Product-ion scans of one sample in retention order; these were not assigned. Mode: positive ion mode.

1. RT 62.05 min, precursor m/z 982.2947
# Abundant, > 30 %
836.7823 / 835.8031 / 371.0580 / 429.1608 / 355.1121 / 964.9163 / 445.1509 / 281.0212
# Less abundant, 10–30 %
341.0573 / 963.8440 / 503.1999 / 519.1945 / 922.7703 / 505.2168 / 266.9477 / 922.0428
# Low abundance, ≤ 10 %
776.7150 / 431.1454 / 430.3004 / 868.6588 / 415.1351 / 639.5947 / 936.9124 / 634.6001 / 867.4905 / 356.2122 / 924.8278 / 799.5493

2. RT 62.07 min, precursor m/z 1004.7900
# Abundant, > 30 %
625.6572 / 624.6393
# Less abundant, 10–30 %
986.9095 / 944.7252 / 623.5696 / 987.7891
# Low abundance, ≤ 10 %
601.5363 / 599.6468 / 942.0518 / 905.9945 / 723.5741 / 922.8662 / 821.8790 / 751.6080

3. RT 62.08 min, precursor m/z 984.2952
# Abundant, > 30 %
433.2936 / 966.0139 / 966.9491 / 371.2613 / 924.8788 / 355.0792
# Less abundant, 10–30 %
356.0311 / 925.8630 / 447.2512 / 837.9948 / 372.1461 / 431.1851 / 373.1342 / 923.8540 / 343.0039 / 341.0804 / 281.1056 / 445.2505 / 415.2396 / 434.3019 / 429.3033 / 446.1989 / 357.2601 / 342.0242 / 282.2201 / 266.9636 / 430.0511 / 948.0800

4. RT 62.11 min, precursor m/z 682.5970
# Abundant, > 30 %
664.6036 / 549.5665 / 410.4224 / 411.3245
# Less abundant, 10–30 %
665.5949 / 548.5668 / 637.5115
# Low abundance, ≤ 10 %
297.2643 / 601.5792 / 311.3524 / 626.4729 / 619.5721 / 646.6755 / 341.3801 / 381.4409 / 547.6334 / 594.9955 / 426.4632

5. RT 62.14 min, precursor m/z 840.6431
# Abundant, > 30 %
655.5933 / 183.9678
# Less abundant, 10–30 %
780.6434
# Low abundance, ≤ 10 %
781.6218

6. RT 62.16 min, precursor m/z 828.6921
# Abundant, > 30 %
687.6639 / 810.7610 / 769.5957 / 785.6024 / 183.9965
# Less abundant, 10–30 %
786.5902 / 810.0114 / 686.6963 / 770.6177 / 643.6486 / 819.9390
# Low abundance, ≤ 10 %
685.5867 / 705.6729 / 811.7046 / 768.5493 / 645.6671 / 648.6803 / 605.6503 / 798.3804 / 688.6846 / 630.6747 / 787.7643 / 741.4659

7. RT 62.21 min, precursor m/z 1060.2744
# Abundant, > 30 %
371.1246 / 357.0923 / 373.0777 / 356.0449 / 447.1603 / 355.0431 / 343.0128 / 341.0522 / 431.1701 / 445.1720 / 372.1439 / 446.1721 / 374.1365 / 281.0188 / 429.1447 / 448.2407
# Less abundant, 10–30 %
283.0633 / 521.2227 / 327.0527 / 432.0357 / 1041.9877 / 344.0846 / 358.0602 / 449.2263 / 359.1135 / 434.2461 / 430.1581 / 1042.6757

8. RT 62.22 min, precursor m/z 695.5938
# Abundant, > 30 %
677.6223 / 678.5460 / 411.3746 / 597.4385 / 650.6135 / 571.5968
# Less abundant, 10–30 %
632.5184 / 355.3275 / 639.3281 / 637.4396 / 412.3699 / 667.5951 / 659.5978 / 635.5281 / 649.9633 / 538.4227
# Low abundance, ≤ 10 %
507.3170 / 281.2214 / 463.4231 / 578.4474 / 531.5250 / 614.6666 / 297.1817 / 307.3737 / 356.3260 / 575.5604 / 553.5749 / 413.1983

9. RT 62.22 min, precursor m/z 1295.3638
# Abundant, > 30 %
1261.2649
# Less abundant, 10–30 %
341.0617 / 1260.4208 / 504.1641 / 429.1479
# Low abundance, ≤ 10 %
1259.1576 / 430.3259 / 355.1095 / 409.3022 / 1261.8827 / 667.6049 / 536.7679 / 1245.2177 / 281.9283 / 356.0704 / 713.7629 / 503.2468 / 817.1422 / 505.2075 / 372.0999 / 1245.9039

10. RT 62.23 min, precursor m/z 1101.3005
# Abundant, > 30 %
1101.2976 / 1083.0006 / 836.9106
# Less abundant, 10–30 %
870.2439 / 1038.3898 / 627.6963 / 1083.9377 / 775.7114 / 607.4434 / 1040.9406 / 1093.3966 / 429.1177 / 1066.4519 / 902.3754 / 1065.7363 / 1064.9131 / 623.5013 / 920.4004 / 751.6378 / 1012.5612 / 453.3596 / 799.8196 / 776.5708 / 709.6007
# Low abundance, ≤ 10 %
714.1450 / 996.0233 / 1056.8491 / 653.4285

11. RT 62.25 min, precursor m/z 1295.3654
# Abundant, > 30 %
1260.4624
# Less abundant, 10–30 %
1259.7880 / 430.1237 / 355.0610 / 768.6302 / 1258.9331 / 342.0508 / 324.9702
# Low abundance, ≤ 10 %
372.1781 / 1221.1942 / 1244.6553

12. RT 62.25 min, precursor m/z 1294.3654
# Abundant, > 30 %
1259.4183
# Less abundant, 10–30 %
429.1465 / 1258.6820 / 980.1654 / 355.1996
# Low abundance, ≤ 10 %
1257.7118 / 504.6660 / 281.2034 / 1243.4272 / 446.4256 / 1021.2554

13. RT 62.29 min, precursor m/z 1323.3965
# Abundant, > 30 %
429.1545 / 1261.2186 / 355.1384 / 503.0936 / 430.2524 / 281.0705
# Less abundant, 10–30 %
372.1259 / 505.0023 / 341.0353 / 356.0186 / 370.0666 / 727.1893 / 357.1364 / 503.9885 / 431.2393 / 445.2234
# Low abundance, ≤ 10 %
446.0423 / 326.0075 / 1305.9495 / 769.3611 / 268.0594 / 948.9127

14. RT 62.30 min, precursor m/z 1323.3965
# Abundant, > 30 %
429.1286 / 430.0906 / 504.1409 / 1260.2985 / 355.0727
# Less abundant, 10–30 %
503.1717 / 356.1389 / 340.9918 / 890.3828 / 371.0601 / 267.1615 / 341.9925 / 519.1394 / 726.2367 / 372.0504
# Low abundance, ≤ 10 %
1258.7836 / 326.8828 / 446.0699 / 300.1657 / 326.0754 / 325.0025 / 885.5576

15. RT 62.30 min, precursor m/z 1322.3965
# Abundant, > 30 %
429.1563 / 503.0909 / 1259.4536 / 445.2321 / 341.0157 / 355.0855
# Less abundant, 10–30 %
371.1487 / 325.0117 / 1241.4581 / 576.8693 / 1119.8466
# Low abundance, ≤ 10 %
956.7498 / 1242.6410 / 326.8998 / 1019.2418 / 852.9725 / 1124.1511 / 369.0301

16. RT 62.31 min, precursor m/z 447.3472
# Abundant, > 30 %
289.1523 / 141.0971 / 307.1434
# Less abundant, 10–30 %
99.1052
# Low abundance, ≤ 10 %
431.1205 / 149.0101

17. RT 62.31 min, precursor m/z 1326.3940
# Abundant, > 30 %
1263.2887 / 355.0884 / 429.1328 / 505.1589
# Less abundant, 10–30 %
430.1240 / 356.0898 / 341.0455 / 431.1207 / 357.2769 / 326.0215 / 328.1075 / 325.0466 / 343.0218 / 503.2769 / 447.0831 / 358.1182 / 802.2458 / 280.9518 / 581.1788
# Low abundance, ≤ 10 %
433.0048 / 432.0691 / 506.0355 / 965.6064 / 371.2452 / 1169.4128 / 359.0872 / 1264.8812 / 578.4276

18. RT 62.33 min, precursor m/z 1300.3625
# Abundant, > 30 %
1297.9896 / 582.6217
# Less abundant, 10–30 %
569.6621 / 585.0939 / 1183.1362 / 1260.1945 / 882.2252 / 149.0811 / 139.1376 / 328.3404 / 115.9304

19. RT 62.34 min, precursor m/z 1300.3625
# Abundant, > 30 %
1300.3691
# Low abundance, ≤ 10 %
1265.2723

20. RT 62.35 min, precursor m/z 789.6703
# Abundant, > 30 %
184.0404
# Less abundant, 10–30 %
185.0156 / 771.6934
# Low abundance, ≤ 10 %
185.9994

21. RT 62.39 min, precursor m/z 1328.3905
# Abundant, > 30 %
1265.2010
# Less abundant, 10–30 %
429.1268 / 783.6224 / 430.1320 / 343.0384 / 372.9834 / 1248.0610 / 371.0358 / 503.9762 / 802.2389 / 341.0484 / 1043.0366 / 355.0412 / 508.2057 / 506.2815 / 357.2148 / 1155.2946
# Low abundance, ≤ 10 %
431.3191 / 505.1563 / 1009.5116 / 1263.8544 / 282.9705 / 579.1411 / 327.8630 / 283.9424 / 445.1205 / 325.9969 / 359.3425

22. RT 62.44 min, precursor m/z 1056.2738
# Abundant, > 30 %
355.0299 / 371.0741 / 445.1414 / 372.1362 / 341.0580 / 356.1137 / 446.1762 / 281.0429 / 429.1460 / 267.0041 / 430.1036
# Less abundant, 10–30 %
519.1011 / 342.0444 / 282.0108 / 520.2150 / 324.9703 / 250.9973
# Low abundance, ≤ 10 %
503.1555 / 267.9695 / 504.1899 / 249.0120 / 325.9790 / 1039.0917

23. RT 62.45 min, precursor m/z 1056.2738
# Abundant, > 30 %
355.0016 / 371.1292 / 445.1224 / 341.0082 / 429.0545 / 280.9756 / 266.9417
# Less abundant, 10–30 %
519.2178 / 503.1464 / 324.9971 / 250.9913
# Low abundance, ≤ 10 %
265.1589 / 297.0696 / 248.9957 / 355.7000 / 326.9958 / 415.1743

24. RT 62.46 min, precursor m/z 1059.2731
# Abundant, > 30 %
355.0364 / 371.0732 / 356.0848 / 447.1390 / 357.0674 / 445.1473 / 372.1542 / 267.0568 / 446.1929 / 373.1125 / 430.1003 / 429.1287 / 341.0236 / 342.0942 / 448.1068 / 281.0194 / 358.0385 / 431.0670
# Less abundant, 10–30 %
343.0668 / 267.9505 / 269.0159 / 250.9455 / 519.1633 / 281.9713 / 521.1932 / 343.9803 / 432.1440 / 374.1121

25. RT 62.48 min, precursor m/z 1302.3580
# Abundant, > 30 %
1302.3702
# Low abundance, ≤ 10 %
1267.2927

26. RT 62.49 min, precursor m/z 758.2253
# Abundant, > 30 %
299.0625 / 281.0518 / 359.0295 / 149.0452 / 184.0736 / 415.0377 / 341.0187 / 355.0708 / 221.0848 / 225.0433
# Less abundant, 10–30 %
239.0954 / 344.9771 / 167.0557 / 429.0898 / 285.0103
# Low abundance, ≤ 10 %
475.0047 / 326.9665 / 367.3216 / 147.0660

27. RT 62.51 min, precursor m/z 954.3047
# Abundant, > 30 %
237.0795
# Less abundant, 10–30 %
238.0805 / 239.0759
# Low abundance, ≤ 10 %
459.2813

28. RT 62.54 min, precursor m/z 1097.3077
# Abundant, > 30 %
1081.0629 / 1080.0518 / 1022.5822 / 1038.8209
# Less abundant, 10–30 %
1013.9401 / 1038.0002 / 474.5255 / 1036.1324 / 970.4698 / 498.4547 / 920.1115 / 997.0287 / 856.6223 / 780.4517 / 762.9532 / 1044.9874 / 1063.2043 / 713.0706 / 836.7561 / 1028.0016 / 758.1996 / 909.0426 / 1041.1256 / 1052.2970 / 724.3829 / 811.0431 / 559.4498 / 835.9651

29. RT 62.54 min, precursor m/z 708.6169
# Abundant, > 30 %
551.3290 / 495.2668 / 607.3921 / 184.0736
# Low abundance, ≤ 10 %
185.0775 / 663.4543 / 439.2021

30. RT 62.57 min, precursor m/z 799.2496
# Abundant, > 30 %
184.0095 / 659.6477
# Less abundant, 10–30 %
781.6992 / 782.7760 / 757.6311
# Low abundance, ≤ 10 %
658.6765 / 740.5546 / 184.9967 / 741.6185 / 756.5490

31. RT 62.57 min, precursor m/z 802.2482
# Abundant, > 30 %
184.0279 / 759.6389 / 660.6942
# Less abundant, 10–30 %
661.6205
# Low abundance, ≤ 10 %
783.9276 / 678.7211 / 758.9178 / 659.7563 / 371.0490 / 784.8625 / 355.1287

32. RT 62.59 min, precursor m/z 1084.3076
# Abundant, > 30 %
1068.0945 / 355.1927 / 1068.9224 / 357.0795 / 445.1693 / 1037.5757 / 459.3348 / 371.1447 / 429.0517 / 281.0056
# Less abundant, 10–30 %
902.8158 / 373.0369 / 266.9322 / 855.9065 / 356.0392 / 430.1297 / 697.3695 / 519.2789 / 578.2107 / 325.0925 / 953.8838 / 776.6907 / 1009.2910 / 723.8160 / 848.5406 / 297.0618 / 726.4498 / 834.8567

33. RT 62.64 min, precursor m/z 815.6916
# Abundant, > 30 %
184.0182
# Less abundant, 10–30 %
797.7556 / 185.0085
# Low abundance, ≤ 10 %
796.7119 / 186.0344

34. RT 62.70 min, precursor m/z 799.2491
# Abundant, > 30 %
184.0148
# Less abundant, 10–30 %
739.5121 / 740.5808 / 781.7511 / 755.6743 / 657.5520
# Low abundance, ≤ 10 %
616.5928 / 658.7334 / 618.8202 / 780.9012 / 615.6149

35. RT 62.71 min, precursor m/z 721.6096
# Abundant, > 30 %
184.0387
# Less abundant, 10–30 %
184.9995 / 580.6954 / 703.6614 / 661.4861
# Low abundance, ≤ 10 %
676.7013 / 597.5798 / 578.6344

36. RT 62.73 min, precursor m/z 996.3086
# Abundant, > 30 %
355.0903 / 445.0786 / 371.0550 / 429.1454 / 341.0645 / 978.0767 / 503.0896
# Less abundant, 10–30 %
813.7915 / 266.9431 / 834.8705 / 281.0371 / 979.0198 / 935.9076 / 835.8209 / 250.9377 / 519.1723 / 324.9682 / 934.3638
# Low abundance, ≤ 10 %
961.0137 / 815.2439 / 389.2484 / 633.5787 / 932.7572 / 612.5914 / 914.7252 / 810.7092 / 750.7257 / 249.2000

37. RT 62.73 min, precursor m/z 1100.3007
# Abundant, > 30 %
1082.2083 / 1083.1025 / 1037.1699 / 499.4299 / 784.1134
# Less abundant, 10–30 %
1064.5334 / 1040.8984 / 998.9974 / 740.1731 / 838.7924 / 799.9276 / 906.7360 / 522.5625 / 355.1953 / 655.6290 / 916.2297 / 861.1584 / 472.2422 / 858.1327 / 666.9019 / 892.5867 / 766.2574 / 715.7277 / 836.7823 / 1002.3292 / 561.0314 / 984.8899 / 705.6873

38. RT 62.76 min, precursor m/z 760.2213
# Abundant, > 30 %
299.0625 / 149.0452 / 281.0517 / 184.0736 / 359.0292 / 417.0356 / 221.0848 / 361.0273 / 301.0596 / 225.0435 / 300.0629 / 341.0186 / 415.0370 / 283.0490 / 360.0307 / 355.0706
# Less abundant, 10–30 %
343.0173 / 282.0525 / 357.0683 / 239.0957 / 416.0385 / 167.0557 / 342.0181 / 344.9766 / 346.9755 / 151.0420 / 356.0709 / 285.0101

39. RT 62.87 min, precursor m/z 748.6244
# Abundant, > 30 %
184.0279
# Less abundant, 10–30 %
364.2737 / 607.6135
# Low abundance, ≤ 10 %
385.2935 / 730.6420

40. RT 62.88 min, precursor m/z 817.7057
# Abundant, > 30 %
183.9732
# Less abundant, 10–30 %
184.9595 / 817.6938 / 799.7465 / 185.9837
# Low abundance, ≤ 10 %
798.7240 / 758.6251

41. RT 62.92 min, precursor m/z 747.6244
# Abundant, > 30 %
606.6074 / 183.9982
# Less abundant, 10–30 %
184.9812
# Low abundance, ≤ 10 %
605.5721 / 729.5979 / 649.6080 / 704.6006

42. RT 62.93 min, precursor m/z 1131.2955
# Abundant, > 30 %
354.9973 / 371.0983 / 429.0800 / 445.0693 / 356.0115 / 357.1003 / 372.1503 / 446.1096 / 341.0657
# Less abundant, 10–30 %
281.0476 / 447.1045 / 431.0349 / 373.0869 / 266.9576 / 343.1143 / 324.9968 / 519.2001 / 430.1823 / 250.9770 / 342.0618 / 503.1599 / 521.2103 / 282.0316
# Low abundance, ≤ 10 %
504.4884 / 1114.0691 / 325.9561 / 520.2148 / 252.9133

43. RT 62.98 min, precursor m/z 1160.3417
# Abundant, > 30 %
1112.2749 / 355.1626 / 429.1262 / 1126.3738
# Less abundant, 10–30 %
1111.3885 / 430.0593 / 504.1386 / 503.2142 / 356.0844 / 281.0652 / 341.0458
# Low abundance, ≤ 10 %
266.9543 / 578.1960 / 445.0768 / 446.1349 / 1125.4192 / 371.1460 / 282.1320

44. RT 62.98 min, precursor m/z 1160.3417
# Abundant, > 30 %
1111.3007 / 429.0562 / 355.0330 / 1125.2878 / 503.0787
# Less abundant, 10–30 %
1110.6591 / 340.9841
# Low abundance, ≤ 10 %
267.0195 / 281.0042 / 445.1377 / 1109.7078 / 577.1337 / 1095.1316 / 371.1251 / 324.9204 / 651.1428 / 519.1244

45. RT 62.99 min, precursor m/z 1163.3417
# Abundant, > 30 %
1114.3528 / 1128.3833 / 1113.6558
# Less abundant, 10–30 %
429.1118 / 430.0763 / 355.0677 / 431.1606 / 356.0941 / 357.0819 / 503.1290 / 1112.5522 / 358.0634
# Low abundance, ≤ 10 %
432.1520 / 280.9978 / 504.2526 / 341.0547 / 580.1541 / 283.0442 / 342.0130 / 505.1367 / 578.2902 / 1145.0630 / 342.9695 / 1098.2930 / 267.0624 / 1146.1246 / 579.1201 / 326.9710

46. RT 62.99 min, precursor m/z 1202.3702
# Abundant, > 30 %
1143.8491 / 989.1555 / 848.2465 / 578.9723 / 1144.9998 / 669.7538 / 797.2667 / 832.1268 / 1126.2965 / 1072.9874 / 790.7451 / 709.6190 / 997.0414 / 385.1776 / 1085.0865 / 611.6758 / 1073.7883 / 1186.2382 / 577.4507 / 806.5673 / 1122.1401 / 576.3984 / 622.3636 / 1025.5964 / 930.9613 / 627.7158 / 760.0610 / 753.7948

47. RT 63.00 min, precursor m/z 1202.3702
# Abundant, > 30 %
1143.9891 / 1042.9222 / 1185.0806 / 855.9724 / 971.1290 / 429.2184 / 629.6678 / 941.9153 / 788.3635 / 784.4874 / 858.5273 / 831.2427 / 889.4375 / 1081.1500 / 940.7994 / 1184.1002 / 914.1206 / 873.6257 / 953.4482 / 860.3734 / 849.8080 / 1053.1469 / 1000.9880
# Less abundant, 10–30 %
1103.0817 / 651.5149 / 789.0189 / 1166.3929 / 908.0347

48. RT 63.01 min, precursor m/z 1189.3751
# Abundant, > 30 %
355.0291 / 429.0871 / 431.1333 / 1113.2993 / 430.0801 / 356.1203 / 503.1633 / 357.1514 / 341.0391
# Less abundant, 10–30 %
1127.3802 / 504.2202 / 1172.2220 / 371.1632 / 505.1364 / 343.0276 / 445.1127 / 281.0116 / 283.0482 / 342.0756
# Low abundance, ≤ 10 %
445.9104 / 579.1728 / 267.9926 / 1112.0065 / 447.1189 / 325.1325 / 1173.0757 / 577.0557 / 1133.0400

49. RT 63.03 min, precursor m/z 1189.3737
# Abundant, > 30 %
429.0974 / 355.0671 / 1112.1417 / 503.2484 / 1126.3552 / 356.1158
# Less abundant, 10–30 %
342.0797 / 341.0604 / 430.1362 / 371.2614 / 504.2070 / 281.1228 / 446.1442 / 577.2067 / 445.2993 / 267.0097
# Low abundance, ≤ 10 %
282.1000 / 651.3315 / 578.1265 / 652.1577 / 372.1658 / 296.1214 / 1026.9735 / 268.0635 / 794.8763 / 359.2261 / 325.1183

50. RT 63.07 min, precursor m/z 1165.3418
# Abundant, > 30 %
1116.3685 / 1130.4297
# Less abundant, 10–30 %
430.0955 / 431.1602 / 357.0412 / 1115.2103 / 429.0886 / 356.0074 / 432.0943 / 358.0838 / 504.2935 / 355.1145
# Low abundance, ≤ 10 %
506.2247 / 434.1595 / 505.2455 / 343.0900 / 1100.4340 / 281.0939 / 282.0571 / 341.0567 / 359.1127 / 446.7981 / 1129.3341 / 342.0202 / 283.9406 / 433.0118

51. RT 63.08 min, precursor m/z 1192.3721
# Abundant, > 30 %
1115.1887 / 355.1571 / 431.1734 / 357.1829 / 429.1170 / 430.2938 / 1129.3097 / 1114.2899 / 432.2298 / 505.1993 / 356.1427 / 341.0743
# Less abundant, 10–30 %
343.1627 / 1094.9993 / 506.0732 / 371.1896 / 951.6545 / 283.0397 / 445.2086 / 358.1204 / 268.9848 / 877.0085 / 268.0813 / 1077.4783 / 928.5573 / 281.1584 / 504.2534 / 329.1108

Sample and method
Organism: Mus musculus
Acquired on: LTQ Orbitrap Velos Pro
Preparation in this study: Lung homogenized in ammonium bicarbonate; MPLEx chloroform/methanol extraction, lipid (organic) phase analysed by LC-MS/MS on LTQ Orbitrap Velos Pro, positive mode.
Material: lung
Method: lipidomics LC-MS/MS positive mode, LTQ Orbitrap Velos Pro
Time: 2 days
Data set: Mouse lung lipidomics response to a wild type infectious clone of H7N9 Influenza virus and mutants
MassIVE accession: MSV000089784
